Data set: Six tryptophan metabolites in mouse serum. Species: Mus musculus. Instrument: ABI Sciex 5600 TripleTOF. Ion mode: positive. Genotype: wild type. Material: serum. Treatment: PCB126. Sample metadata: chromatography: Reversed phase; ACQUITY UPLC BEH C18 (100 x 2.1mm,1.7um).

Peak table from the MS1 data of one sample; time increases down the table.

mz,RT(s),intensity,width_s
530.390,732,8.1e2,17
221.153,732,8.0e2,21
614.414,732,2.9e2,71
568.380,732,2.3e2,36
289.141,734,1.3e3,10
249.148,734,6.2e2,19
518.835,734,4.0e2,12
469.331,734,3.1e2,38
357.300,737,2.1e3,50
447.294,737,1.6e3,57
415.322,737,7.7e2,12
494.335,737,5.8e2,17
274.172,737,5.8e2,64
517.299,737,5.0e2,38
579.372,737,4.7e2,12
412.292,737,4.6e2,31
801.556,737,3.8e2,24
265.253,737,3.5e2,43
267.161,737,3.1e2,12
191.128,737,2.8e2,29
341.194,737,2.6e2,21
293.172,737,2.6e2,21
133.929,737,2.4e2,50
492.322,737,2.1e2,12
369.192,737,2.0e2,21
243.887,737,1.8e2,21
386.292,739,1.3e3,14
526.365,739,8.4e2,17
574.414,739,7.8e2,12
667.428,739,6.5e2,10
269.137,739,6.0e2,88
623.397,739,5.8e2,12
186.223,739,5.6e2,12
393.298,739,5.5e2,26
785.523,739,5.5e2,26
716.518,739,4.6e2,19
554.356,739,4.6e2,19
440.289,739,4.5e2,31
472.330,739,3.7e2,21
410.212,739,3.3e2,50
115.964,739,3.2e2,57
99.969,739,3.1e2,21
641.412,739,3.1e2,21
324.236,739,2.8e2,17
110.009,739,2.4e2,88
138.977,739,2.2e2,36
485.328,741,1.5e3,12
618.441,741,5.6e2,24
308.208,741,5.2e2,14
642.453,741,5.0e2,38
360.208,741,4.9e2,24
445.242,741,3.9e2,40
101.060,741,3.4e2,19
253.179,741,2.4e2,31
287.148,744,1.1e3,14
113.059,744,7.5e2,12
275.164,744,5.4e2,12
550.315,744,4.9e2,14
525.322,744,4.5e2,14
329.194,746,1.7e3,119
313.202,746,1.7e3,7
281.174,746,7.9e2,43
423.199,746,7.1e2,14
352.238,746,4.6e2,83
581.390,746,4.4e2,36
509.287,746,3.7e2,21
116.071,746,2.7e2,50
387.236,748,1.3e3,114
448.293,748,1.1e3,12
439.320,748,7.1e2,36
358.304,748,6.7e2,52
451.174,748,6.5e2,12
294.200,748,6.4e2,31
149.023,748,5.4e2,14
476.296,748,5.3e2,19
321.169,748,5.3e2,19
697.475,748,4.9e2,29
382.280,748,4.8e2,36
437.790,748,4.8e2,12
672.451,748,4.5e2,14
510.326,748,4.3e2,31
575.340,748,4.1e2,59
214.114,748,3.5e2,69
258.141,748,3.2e2,64
561.360,748,2.6e2,33
215.125,751,1.8e3,126
457.331,751,1.4e3,33
373.274,751,1.0e3,12
266.174,751,8.5e2,29
440.324,751,7.1e2,31
251.164,751,6.2e2,10
429.247,751,6.0e2,59
487.305,751,6.0e2,21
757.529,751,5.2e2,38
482.329,751,5.2e2,31
239.163,751,4.9e2,45
479.337,751,4.9e2,12
269.175,751,4.8e2,14
715.522,751,4.7e2,26
383.183,751,4.4e2,86
193.156,751,4.3e2,36
465.311,751,4.0e2,45
172.977,751,3.8e2,50
621.419,751,3.8e2,14
367.210,751,3.6e2,24
629.432,751,3.4e2,43
539.378,751,3.0e2,55
480.281,753,1.8e3,19
485.235,753,1.5e3,7
390.258,753,8.7e2,12
525.842,753,6.9e2,10
579.420,753,6.9e2,43
504.328,753,6.4e2,21
497.330,753,6.2e2,40
481.815,753,6.1e2,10
365.195,753,4.6e2,57
490.309,753,3.1e2,33
356.280,756,1.5e3,14
242.176,758,1.2e3,7
503.323,758,8.2e2,26
567.379,758,5.3e2,26
299.183,758,4.8e2,67
578.418,760,1.7e3,38
642.448,760,6.7e2,50
459.295,760,5.9e2,7
558.321,760,4.4e2,19
253.180,760,4.2e2,36
271.190,760,4.0e2,19
280.182,760,3.8e2,26
184.059,760,3.6e2,64
587.420,760,3.4e2,21
330.162,760,3.2e2,17
299.113,760,2.4e2,14
277.178,763,1.1e3,24
255.121,763,7.2e2,40
468.320,763,6.8e2,55
560.336,763,6.6e2,33
393.297,763,6.4e2,12
269.248,763,6.2e2,57
458.335,763,6.0e2,24
612.405,763,5.8e2,24
233.115,763,5.8e2,29
323.184,763,5.6e2,57
568.335,763,5.6e2,24
371.238,763,4.3e2,19
283.189,763,4.1e2,26
302.167,763,3.8e2,48
330.197,763,3.7e2,36
343.211,763,3.7e2,17
231.160,763,3.4e2,10
543.396,763,3.3e2,21
716.519,763,3.1e2,12
191.128,763,2.4e2,29
241.180,765,1.8e3,17
285.207,765,1.1e3,14
325.200,765,1.0e3,19
263.163,765,7.3e2,12
727.484,765,6.9e2,69
347.244,765,5.1e2,55
506.339,765,3.6e2,31
293.175,765,3.5e2,24
341.159,765,3.3e2,24
559.319,765,2.7e2,10
392.285,767,7.8e2,24
305.171,767,7.7e2,26
440.281,767,7.3e2,14
621.408,767,5.4e2,17
599.390,767,4.9e2,12
482.339,767,3.5e2,17
130.159,767,2.1e2,14
311.186,770,1.8e3,10
414.321,770,1.4e3,10
453.337,770,1.3e3,14
327.215,770,9.4e2,12
588.431,770,8.2e2,10
576.876,770,7.1e2,17
544.405,770,5.6e2,19
554.861,770,5.4e2,17
209.117,770,5.4e2,12
510.837,770,5.4e2,10
508.360,770,5.3e2,14
552.385,770,5.0e2,17
574.400,770,5.0e2,10
632.457,770,4.6e2,14
520.338,770,4.6e2,31
405.283,770,4.5e2,67
684.463,770,4.2e2,36
523.349,770,3.9e2,14
555.295,770,3.8e2,19
640.437,770,3.8e2,12
485.353,770,3.0e2,24
571.403,770,2.7e2,19
407.267,770,2.6e2,14
327.009,772,1.4e3,7
293.199,772,1.4e3,64
329.006,772,1.4e3,7
475.289,772,1.1e3,55
348.990,772,9.5e2,7
362.254,772,8.7e2,14
317.176,772,3.8e2,40
